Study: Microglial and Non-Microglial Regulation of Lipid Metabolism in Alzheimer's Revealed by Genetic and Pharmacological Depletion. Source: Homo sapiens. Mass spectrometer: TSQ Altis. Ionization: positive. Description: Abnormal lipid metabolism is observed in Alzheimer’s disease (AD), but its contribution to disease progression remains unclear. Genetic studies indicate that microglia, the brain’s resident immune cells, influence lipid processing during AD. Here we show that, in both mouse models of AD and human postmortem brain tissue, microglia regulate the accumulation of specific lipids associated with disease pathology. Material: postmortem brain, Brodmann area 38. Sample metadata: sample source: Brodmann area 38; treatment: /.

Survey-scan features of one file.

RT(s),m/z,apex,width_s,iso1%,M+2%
17,721.4,3.3e5,25,-,-
18,538.5,4.0e5,6,-,-
18,704.1,3.5e5,14,-,-
19,909.6,4.3e5,27,-,-
19,746.1,3.6e5,9,-,-
19,697.7,3.2e5,7,-,-
19,855.9,3.0e5,27,-,-
19,909.0,2.9e5,14,-,-
20,655.0,3.4e5,13,-,-
20,921.7,3.3e5,34,-,-
20,921.1,3.0e5,10,-,-
21,748.9,3.9e5,16,-,-
21,615.6,3.6e5,27,-,-
21,718.3,3.6e5,17,-,-
22,626.0,3.3e5,16,-,-
22,633.5,3.3e5,33,-,-
23,730.6,7.1e5,11,-,-
23,625.0,4.8e5,15,-,-
23,912.7,4.8e5,8,-,-
23,911.5,3.7e5,19,-,-
23,729.4,3.4e5,17,-,-
23,667.0,3.1e5,40,-,-
23,715.1,3.0e5,10,-,-
24,821.7,8.5e5,8,-,-
24,691.7,4.7e5,18,-,-
24,620.8,4.5e5,25,-,-
24,672.9,3.8e5,45,-,-
24,606.1,3.6e5,11,-,-
24,582.8,3.3e5,14,-,-
24,655.9,3.3e5,13,-,-
25,723.9,6.3e5,10,-,-
25,539.3,5.8e5,7,-,-
25,657.9,5.5e5,8,-,-
25,595.1,5.1e5,11,-,-
25,700.1,3.9e5,18,-,-
25,687.6,3.4e5,32,-,-
25,605.4,3.3e5,10,-,-
25,650.2,3.0e5,22,-,-
26,647.0,6.0e5,6,-,-
26,653.8,5.7e5,15,-,-
26,807.7,4.0e5,16,-,-
26,647.5,3.8e5,301,-,-
26,747.8,3.6e5,34,-,-
27,778.6,6.8e5,294,-,-
27,710.0,3.9e5,18,-,-
27,907.5,3.1e5,39,-,-
28,575.3,1.3e6,4,-,-
28,944.7,8.6e5,5,-,-
28,636.9,3.5e5,22,-,-
29,645.5,6.4e5,33,-,-
29,940.4,4.2e5,25,-,-
29,704.0,3.7e5,9,-,-
29,941.1,3.4e5,30,-,-
29,701.3,3.2e5,17,-,-
30,690.9,4.5e5,7,-,-
30,651.7,4.4e5,14,-,-
30,903.8,4.1e5,14,-,-
30,701.6,3.6e5,26,-,-
30,824.2,3.5e5,16,-,-
30,665.0,3.4e5,13,-,-
30,689.9,3.4e5,18,-,-
30,699.2,3.4e5,9,-,-
31,752.8,7.5e5,11,-,-
31,566.9,3.6e5,13,-,-
31,607.8,3.3e5,9,-,-
31,917.1,2.9e5,14,-,-
31,825.6,2.9e5,23,-,-
32,632.5,1.0e6,4,-,-
32,645.7,3.3e5,9,-,-
33,879.6,4.6e5,10,-,-
33,630.5,3.6e5,20,-,-
33,721.7,3.1e5,16,-,-
33,716.0,3.0e5,11,-,-
33,970.4,3.0e5,16,-,-
34,713.5,7.7e5,8,-,-
34,624.3,4.5e5,278,-,-
34,888.8,3.6e5,19,-,-
34,649.6,3.5e5,11,-,-
34,888.1,3.3e5,12,-,-
34,591.6,2.9e5,10,-,-
35,674.7,8.4e5,5,-,-
35,828.7,8.3e5,4,-,-
35,827.6,6.2e5,11,-,-
35,943.0,5.4e5,5,-,-
35,943.7,5.2e5,33,-,-
35,537.1,4.1e5,7,-,-
35,845.9,3.2e5,23,-,-
36,627.1,4.9e5,280,-,-
36,607.4,3.7e5,289,-,-
36,748.8,3.6e5,9,-,-
36,662.0,3.5e5,15,-,-
36,628.9,3.2e5,28,-,-
36,856.9,2.9e5,26,-,-
37,822.6,6.9e5,5,-,-
37,535.2,6.2e5,9,-,-
37,733.4,4.8e5,277,-,-
37,746.2,3.4e5,11,-,-
37,955.5,3.2e5,8,-,-
37,647.9,3.1e5,28,-,-
38,537.4,5.2e5,27,-,-
38,953.8,3.5e5,17,91,-
38,596.2,3.0e5,4,-,-
39,949.7,3.7e5,33,72,-
39,955.6,3.3e5,276,79,-
39,544.1,3.3e5,10,-,-
39,639.5,3.3e5,14,-,-
39,583.0,3.0e5,18,-,-
40,702.5,4.7e5,6,-,-
40,731.5,4.7e5,26,-,-
40,748.5,4.5e5,318,-,-
40,703.6,3.7e5,22,-,-
40,617.0,3.2e5,13,-,-
40,599.5,3.2e5,16,-,-
40,686.3,3.1e5,17,-,-
41,516.1,6.9e5,3,-,-
41,808.1,5.1e5,12,-,-
41,661.0,3.4e5,23,-,-
41,909.4,3.3e5,293,81,-
41,600.9,3.3e5,5,-,-
41,961.2,3.0e5,16,-,-
42,912.0,6.3e5,7,-,-
42,753.3,6.2e5,10,-,-
42,720.5,5.3e5,12,-,-
42,598.6,3.9e5,9,-,-
42,728.2,3.6e5,23,-,-
42,594.4,3.4e5,27,-,-
42,609.6,3.2e5,13,-,-
42,912.7,3.2e5,301,-,-
42,610.6,3.1e5,12,-,-
42,617.9,3.0e5,38,-,-
42,572.0,2.9e5,26,-,-
43,549.3,5.5e5,6,-,-
43,641.9,4.4e5,6,-,-
43,551.0,4.2e5,18,-,-
43,550.0,4.2e5,5,-,-
43,922.5,3.0e5,34,-,-
43,975.2,3.0e5,299,-,-
44,669.4,6.3e5,289,-,-
44,746.7,4.3e5,32,-,-
44,846.7,4.2e5,268,-,-
44,953.2,3.8e5,13,-,-
44,668.0,3.4e5,6,-,-
44,727.6,3.3e5,19,-,-
44,691.6,3.2e5,18,-,-
44,612.2,3.1e5,29,-,-
44,654.3,3.0e5,21,-,-
44,578.9,2.9e5,6,-,-
45,779.6,9.6e5,269,-,-
45,689.4,5.7e5,17,-,-
45,674.6,4.3e5,14,-,-
45,719.0,4.0e5,17,-,-
45,688.2,3.5e5,18,-,-
45,923.6,3.0e5,29,-,-
45,611.6,2.9e5,11,-,-
46,625.1,4.6e5,13,-,-
46,618.8,4.5e5,29,-,-
46,653.2,3.8e5,18,-,-
46,664.6,3.6e5,274,-,-
46,613.3,3.3e5,28,-,-
46,702.7,3.2e5,298,-,-
46,972.1,2.9e5,15,-,-
47,937.8,4.7e5,15,-,-
47,841.7,4.0e5,6,-,-
47,701.0,3.2e5,10,-,-
47,619.7,3.2e5,26,-,-
47,701.9,3.2e5,267,-,-
48,714.0,5.0e5,13,-,-
48,654.6,4.6e5,280,-,-
48,640.4,4.0e5,291,-,-
48,652.5,3.3e5,15,-,-
48,631.0,3.1e5,12,-,-
48,608.9,3.0e5,12,-,-
49,836.8,6.2e5,3,-,-
49,721.4,5.4e5,8,-,-
49,624.6,4.4e5,10,-,-
49,538.3,4.2e5,18,-,-
49,638.3,3.5e5,262,-,-
49,607.0,3.5e5,14,-,-
49,667.4,3.0e5,263,-,-
49,859.0,3.0e5,5,-,-
50,643.3,3.5e5,268,-,-
50,642.3,3.5e5,24,-,-
50,600.5,3.5e5,269,-,-
50,574.8,3.2e5,5,-,-
50,603.0,3.0e5,272,-,-
50,550.5,2.9e5,13,-,-
51,861.7,7.1e5,13,-,-
51,671.1,3.2e5,263,-,-
51,729.6,3.0e5,19,-,-
52,559.4,5.7e5,3,-,-
52,558.4,5.3e5,8,-,-
52,666.3,4.8e5,9,-,-
52,996.9,3.8e5,6,-,-
52,896.5,3.1e5,276,-,-
52,707.1,3.1e5,255,-,-
52,652.7,3.0e5,5,-,-
52,622.1,2.9e5,276,-,-
53,890.6,6.2e5,4,-,-
53,662.3,4.8e5,13,-,-
53,606.1,4.6e5,266,-,-
